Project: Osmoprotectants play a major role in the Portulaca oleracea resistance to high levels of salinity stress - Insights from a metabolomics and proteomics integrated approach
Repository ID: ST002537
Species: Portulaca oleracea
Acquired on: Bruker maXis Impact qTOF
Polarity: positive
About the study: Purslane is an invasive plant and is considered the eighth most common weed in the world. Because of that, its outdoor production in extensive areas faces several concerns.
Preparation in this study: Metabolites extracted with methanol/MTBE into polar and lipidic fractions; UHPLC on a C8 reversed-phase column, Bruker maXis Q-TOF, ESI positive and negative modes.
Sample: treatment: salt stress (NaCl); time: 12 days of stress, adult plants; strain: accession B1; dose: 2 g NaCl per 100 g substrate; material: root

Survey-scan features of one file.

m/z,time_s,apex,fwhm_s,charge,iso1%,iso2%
323.1,25,1.7e3,6,-,-,-
285.0,25,1.5e3,2,-,-,-
321.3,25,9.0e2,10,-,-,-
623.0,25,2.1e3,20,-,-,-
293.3,26,1.1e3,6,-,-,-
477.8,26,9.4e2,3,-,-,-
1259.9,26,8.6e2,7,-,-,-
308.2,26,8.6e2,3,-,-,-
430.9,26,9.6e2,2,-,-,-
681.5,26,8.9e2,4,-,-,-
327.2,27,2.0e3,4,-,-,-
323.1,27,2.1e3,9,-,-,-
339.3,27,1.1e3,23,-,-,-
430.9,27,8.3e2,4,-,-,-
778.2,28,8.6e2,3,-,-,-
923.0,28,2.3e3,31,-,-,-
299.9,28,1.0e3,10,-,-,-
471.8,28,9.9e2,3,-,-,-
492.8,28,8.3e2,17,-,-,-
381.3,29,1.6e3,29,-,-,-
353.3,29,1.0e3,17,-,-,-
373.9,29,1.2e3,10,-,-,-
406.3,29,9.0e2,6,-,-,-
310.9,30,2.5e3,32,-,-,-
457.3,30,1.8e3,46,-,-,-
896.6,30,8.1e2,3,-,-,-
285.0,30,2.1e3,11,-,-,-
301.1,31,2.5e3,12,-,-,-
430.9,31,1.2e3,8,-,-,-
719.9,31,8.9e2,9,-,-,-
955.2,32,8.1e2,8,-,-,-
323.2,32,2.3e3,2,-,-,-
485.3,32,2.1e3,43,-,-,-
301.1,32,1.9e3,8,-,-,-
372.9,32,8.7e2,12,-,-,-
306.9,33,9.4e2,11,-,-,-
291.3,33,8.3e2,6,-,-,-
317.3,33,8.2e2,4,-,-,-
307.2,34,2.3e3,9,-,-,-
297.9,35,1.3e3,43,-,-,-
327.2,35,1.8e3,8,-,-,-
317.2,35,8.2e2,7,-,-,-
1012.7,36,8.3e2,6,-,-,-
362.9,36,1.9e3,19,-,-,-
308.2,37,8.3e2,8,-,-,-
323.1,38,1.9e3,3,-,-,-
604.8,38,1.0e3,8,-,-,-
287.2,38,1.0e3,4,-,-,-
461.4,38,9.6e2,4,-,-,-
323.2,39,1.9e3,4,-,-,-
285.0,39,1.4e3,2,-,-,-
495.8,39,8.3e2,18,-,-,-
295.3,40,2.0e3,2,-,-,-
301.1,40,1.8e3,5,-,-,-
327.2,41,1.4e3,3,-,-,-
372.3,41,1.2e3,24,-,-,-
509.8,41,9.8e2,7,-,-,-
700.8,41,8.6e2,5,-,-,-
295.9,41,8.1e2,14,-,-,-
299.9,42,1.1e3,12,-,-,-
340.3,43,8.7e2,4,-,-,-
291.2,43,1.1e3,3,-,-,-
315.2,44,1.1e3,42,-,-,-
654.3,44,8.8e2,15,-,-,-
310.9,45,2.2e3,9,-,-,-
317.3,45,8.5e2,3,-,-,-
285.0,46,1.9e3,13,-,-,-
430.9,47,9.1e2,8,-,-,-
868.1,47,8.0e2,4,-,-,-
293.2,47,1.2e3,7,-,-,-
327.2,48,1.6e3,6,-,-,-
371.3,49,2.2e3,4,-,-,-
336.9,49,8.0e2,16,-,-,-
327.2,50,1.7e3,5,-,-,-
586.3,50,1.4e3,28,-,-,-
700.8,50,1.1e3,19,-,-,-
371.3,51,2.2e3,2,-,-,-
293.2,51,1.7e3,14,-,-,-
490.9,52,8.7e2,7,-,-,-
306.9,52,8.2e2,6,-,-,-
306.1,53,1.0e3,20,-,-,-
372.9,53,9.0e2,15,-,-,-
371.3,53,2.0e3,3,-,-,-
838.6,53,8.1e2,4,-,-,-
447.3,54,2.4e3,2,-,-,-
327.2,54,1.7e3,2,-,-,-
480.2,54,1.8e3,4,-,-,-
598.2,54,1.8e3,5,1,37,-
468.2,54,1.2e3,8,-,-,-
495.8,54,1.2e3,19,-,-,-
468.4,54,8.0e2,5,-,-,-
358.1,55,2.3e3,3,-,-,-
506.2,55,2.2e3,3,1,40,-
301.1,55,2.2e3,3,-,-,-
466.1,55,2.1e3,4,-,-,-
334.1,55,1.6e3,2,-,-,-
471.8,55,1.0e3,6,-,-,-
450.1,55,9.4e2,4,-,-,-
420.1,55,2.4e3,3,1,32,-
302.1,55,2.4e3,4,1,33,-
679.2,55,1.7e3,3,1,50,-
508.2,55,1.6e3,3,-,-,-
326.1,55,1.5e3,7,-,-,-
641.2,55,1.5e3,3,-,-,-
473.8,55,1.3e3,15,-,-,-
393.3,55,1.3e3,47,-,-,-
642.3,55,1.0e3,2,-,-,-
657.2,55,9.4e2,3,-,-,-
693.2,55,8.0e2,4,-,-,-
462.2,55,8.0e2,2,-,-,-
548.2,56,2.2e3,4,1,41,-
332.1,56,1.9e3,4,-,-,-
423.0,56,1.8e3,2,-,-,-
288.1,56,1.8e3,12,-,-,-
477.8,56,1.6e3,6,-,-,-
545.2,56,1.3e3,3,-,-,-
578.2,56,1.3e3,4,-,-,-
575.2,56,1.1e3,2,-,-,-
561.2,56,1.0e3,3,-,-,-
482.3,56,9.5e2,12,-,-,-
406.3,56,9.3e2,2,-,-,-
422.2,56,8.6e2,7,-,-,-
337.1,56,2.0e3,6,-,-,-
681.2,56,1.8e3,2,-,-,-
449.1,56,1.8e3,2,-,-,-
360.1,56,1.7e3,3,-,-,-
509.8,56,1.4e3,5,1,52,-
677.2,56,1.2e3,4,-,-,-
493.8,56,9.9e2,6,-,-,-
576.2,56,8.8e2,2,-,-,-
655.3,56,8.7e2,4,-,-,-
564.2,56,8.6e2,3,-,-,-
438.4,56,8.5e2,3,-,-,-
411.0,56,8.2e2,2,-,-,-
532.2,57,2.4e3,4,1,36,-
307.1,57,2.4e3,3,-,-,-
371.3,57,1.7e3,2,-,-,-
623.2,57,1.5e3,6,-,-,-
395.1,57,1.5e3,6,-,-,-
562.2,57,1.5e3,3,1,47,-
461.2,57,1.4e3,4,-,-,-
490.2,57,1.3e3,4,-,-,-
607.2,57,1.3e3,2,-,-,-
538.2,57,9.3e2,5,-,-,-
417.2,57,9.0e2,4,-,-,-
608.2,57,8.7e2,2,-,-,-
342.1,57,1.8e3,4,-,-,-
449.1,57,1.7e3,2,-,-,-
522.2,57,1.7e3,3,1,41,-
649.2,57,1.6e3,4,-,-,-
323.1,57,1.4e3,4,-,-,-
681.2,57,1.4e3,4,-,-,-
960.0,57,1.2e3,33,-,-,-
500.1,57,1.0e3,5,-,-,-
305.0,57,8.9e2,4,-,-,-
385.1,57,8.4e2,4,-,-,-
486.2,57,8.2e2,5,-,-,-
343.1,58,2.0e3,5,-,-,-
514.2,58,1.8e3,4,-,-,-
355.1,58,1.7e3,4,-,-,-
530.2,58,1.7e3,4,1,36,-
398.1,58,1.6e3,3,-,-,-
363.0,58,1.2e3,6,-,-,-
445.1,58,1.0e3,5,-,-,-
467.9,58,9.1e2,6,-,-,-
484.2,58,8.1e2,2,-,-,-
326.2,58,2.0e3,4,-,-,-
399.1,58,2.0e3,4,-,-,-
459.1,58,1.1e3,2,-,-,-
425.1,58,1.1e3,2,-,-,-
341.1,58,1.1e3,6,-,-,-
427.1,58,9.3e2,5,-,-,-
409.2,59,1.8e3,4,-,-,-
347.1,59,1.7e3,4,-,-,-
409.2,59,1.5e3,6,-,-,-
397.1,59,1.4e3,5,-,-,-
355.1,59,1.3e3,4,-,-,-
387.1,59,1.1e3,4,-,-,-
321.1,59,1.1e3,16,-,-,-
377.2,59,1.0e3,10,-,-,-
432.3,59,9.0e2,7,-,-,-
344.1,59,2.5e3,4,-,-,-
301.1,59,2.4e3,3,-,-,-
289.2,59,1.4e3,8,-,-,-
393.2,59,1.3e3,3,-,-,-
384.1,59,1.1e3,2,-,-,-
361.1,60,2.0e3,5,-,-,-
345.1,60,1.8e3,5,-,-,-
321.2,60,9.4e2,4,-,-,-
291.3,60,8.5e2,11,-,-,-
371.3,61,2.2e3,8,-,-,-
327.2,61,1.9e3,9,-,-,-
353.2,61,1.6e3,5,-,-,-
351.2,61,1.1e3,3,-,-,-
810.1,61,8.5e2,9,-,-,-
353.2,61,1.9e3,4,-,-,-
461.4,61,1.0e3,8,-,-,-
306.1,62,1.2e3,4,-,-,-
301.1,63,2.2e3,2,-,-,-
435.3,63,1.8e3,10,-,-,-
